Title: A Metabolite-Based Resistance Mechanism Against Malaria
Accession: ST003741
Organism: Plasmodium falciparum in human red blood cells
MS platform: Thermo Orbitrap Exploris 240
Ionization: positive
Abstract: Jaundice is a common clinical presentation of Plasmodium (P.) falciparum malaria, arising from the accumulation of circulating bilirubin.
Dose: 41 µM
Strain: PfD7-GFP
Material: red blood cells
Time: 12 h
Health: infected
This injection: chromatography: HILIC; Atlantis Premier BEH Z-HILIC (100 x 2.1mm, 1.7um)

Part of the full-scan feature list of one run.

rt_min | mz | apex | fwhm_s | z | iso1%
12.75 | 841.5564 | 2.2e5 | 37 | - | -
12.77 | 841.1668 | 2.7e5 | 37 | - | -
12.77 | 213.0901 | 1.2e5 | 8 | - | -
12.77 | 796.8426 | 1.1e5 | 14 | - | -
12.82 | 243.1574 | 1.1e5 | 9 | 2 | 26
12.82 | 841.7233 | 9.8e4 | 23 | - | -
12.83 | 797.2118 | 2.1e5 | 18 | - | -
12.83 | 615.0151 | 8.0e4 | 27 | - | -
12.83 | 843.4996 | 7.7e4 | 19 | - | -
12.86 | 840.3317 | 7.1e4 | 5 | - | -
12.88 | 114.0548 | 1.1e5 | 82 | - | -
12.88 | 494.8110 | 7.4e4 | 13 | - | -
12.88 | 219.1336 | 6.7e4 | 6 | - | -
12.89 | 244.1652 | 2.1e5 | 7 | 1 | 13
12.89 | 843.4434 | 9.2e4 | 3 | - | -
12.89 | 852.4733 | 8.2e4 | 10 | - | -
12.91 | 614.6809 | 1.3e5 | 26 | - | -
12.96 | 614.3465 | 1.4e5 | 25 | - | -
12.97 | 298.0965 | 2.0e5 | 7 | - | -
12.99 | 194.1173 | 4.1e5 | 27 | - | -
13.00 | 118.0860 | 5.1e5 | 206 | - | -
13.00 | 70.0650 | 2.7e5 | 5 | - | -
13.00 | 495.1010 | 2.2e5 | 6 | - | -
13.00 | 843.6116 | 9.5e4 | 11 | - | -
13.00 | 344.0655 | 9.4e4 | 7 | - | -
13.00 | 260.0526 | 8.3e4 | 6 | - | -
13.00 | 846.9985 | 8.0e4 | 8 | - | -
13.02 | 142.0262 | 5.1e5 | 35 | - | -
13.02 | 896.3503 | 1.0e5 | 11 | - | -
13.02 | 846.7751 | 9.9e4 | 7 | - | -
13.02 | 846.8876 | 7.2e4 | 8 | - | -
13.03 | 846.7214 | 8.6e4 | 7 | - | -
13.05 | 157.1081 | 1.8e5 | 3 | - | -
13.05 | 796.2629 | 1.4e5 | 11 | - | -
13.05 | 896.5866 | 1.3e5 | 8 | - | -
13.05 | 852.3057 | 1.1e5 | 6 | - | -
13.05 | 647.2306 | 9.3e4 | 6 | - | -
13.05 | 757.6007 | 9.0e4 | 8 | - | -
13.05 | 779.5174 | 8.4e4 | 8 | - | -
13.05 | 839.8335 | 8.0e4 | 13 | - | -
